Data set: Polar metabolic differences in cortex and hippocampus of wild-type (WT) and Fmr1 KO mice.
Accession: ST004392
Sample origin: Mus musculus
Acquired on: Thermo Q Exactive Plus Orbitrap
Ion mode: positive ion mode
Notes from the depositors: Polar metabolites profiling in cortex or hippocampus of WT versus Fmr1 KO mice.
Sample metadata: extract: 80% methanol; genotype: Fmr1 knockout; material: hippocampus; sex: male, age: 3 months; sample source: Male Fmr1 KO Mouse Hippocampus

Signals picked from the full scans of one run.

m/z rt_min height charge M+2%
635.142 10.87 5.3e5 1 -
238.038 10.87 2.6e5 - -
308.082 10.87 2.6e5 - -
202.180 10.87 1.9e5 - -
689.123 10.87 1.5e5 - -
933.497 10.87 1.1e5 - -
76.076 10.87 8.0e4 - -
259.092 10.87 7.1e4 - -
158.165 10.87 7.1e4 - -
213.160 10.87 7.1e4 - -
114.111 10.89 1.4e5 - -
212.106 10.89 6.6e4 - -
590.089 10.89 6.5e4 - -
205.086 10.92 8.3e4 - -
212.087 10.92 7.6e4 - -
736.040 10.94 1.2e5 - -
184.181 10.94 8.6e4 - -
188.116 10.97 3.1e5 - -
375.223 10.97 1.7e5 - -
120.102 10.97 7.8e4 - -
172.169 10.97 6.6e4 - -
245.077 10.99 3.5e5 - -
152.071 10.99 8.2e4 - -
259.021 10.99 6.3e4 - -
119.090 11.02 3.7e5 - -
298.187 11.02 3.3e5 - -
417.377 11.02 1.1e5 - -
324.217 11.02 8.0e4 - -
126.022 11.02 6.4e4 - -
764.360 11.02 5.8e4 - -
249.072 11.04 2.7e5 - -
241.155 11.04 5.2e4 - -
152.057 11.06 3.0e5 - -
284.197 11.06 1.6e5 - -
127.039 11.06 1.1e5 - -
243.026 11.06 9.0e4 - -
225.016 11.06 6.7e4 - -
985.761 11.09 1.5e5 - -
103.087 11.09 1.2e5 - -
984.347 11.09 7.8e4 - -
466.014 11.11 2.8e5 - -
266.966 11.11 1.3e5 - -
991.174 11.11 9.6e4 - -
882.153 11.11 9.0e4 - -
883.790 11.14 2.1e5 - -
985.879 11.14 1.3e5 - -
987.290 11.14 9.5e4 - -
986.346 11.14 8.0e4 - -
840.449 11.16 5.6e5 - -
840.399 11.16 4.1e5 - -
840.549 11.16 3.7e5 - -
338.030 11.16 2.9e5 - -
840.699 11.16 2.5e5 - -
883.579 11.16 1.7e5 - -
986.174 11.16 1.6e5 - -
934.333 11.16 1.5e5 2 -
933.109 11.16 1.4e5 - -
884.314 11.16 1.2e5 - -
934.719 11.16 1.0e5 3 -
840.348 11.19 4.2e5 - -
840.600 11.19 3.5e5 - -
932.887 11.19 3.0e5 - -
932.664 11.19 2.7e5 3 -
885.051 11.19 2.6e5 1 -
988.231 11.19 1.9e5 - -
885.999 11.19 1.8e5 - -
936.275 11.19 1.6e5 - -
930.774 11.19 1.2e5 2 -
800.667 11.19 1.1e5 - -
883.997 11.19 1.1e5 - -
934.444 11.19 1.1e5 - -
109.836 11.19 8.1e4 - -
984.231 11.19 7.2e4 - -
107.071 11.19 6.7e4 - -
840.649 11.21 3.4e5 - -
840.249 11.21 2.4e5 - -
935.164 11.21 1.9e5 - -
360.069 11.21 1.7e5 - -
989.818 11.21 1.6e5 - -
985.938 11.21 1.6e5 - -
886.946 11.21 1.5e5 - -
103.740 11.21 8.4e4 - -
627.201 11.21 8.0e4 - -
842.396 11.21 7.1e4 - -
319.197 11.21 6.5e4 - -
934.109 11.23 5.8e5 - -
934.996 11.23 3.0e5 1 -
987.820 11.23 2.8e5 - -
932.830 11.23 2.7e5 3 -
935.883 11.23 2.5e5 - -
840.299 11.23 2.5e5 - -
987.877 11.23 1.8e5 - -
988.173 11.23 1.7e5 - -
109.842 11.23 1.1e5 - -
985.819 11.23 1.1e5 - -
985.997 11.23 1.0e5 - -
103.753 11.23 9.8e4 - -
103.765 11.23 7.9e4 - -
884.841 11.26 6.1e5 1 -
987.644 11.26 3.1e5 - -
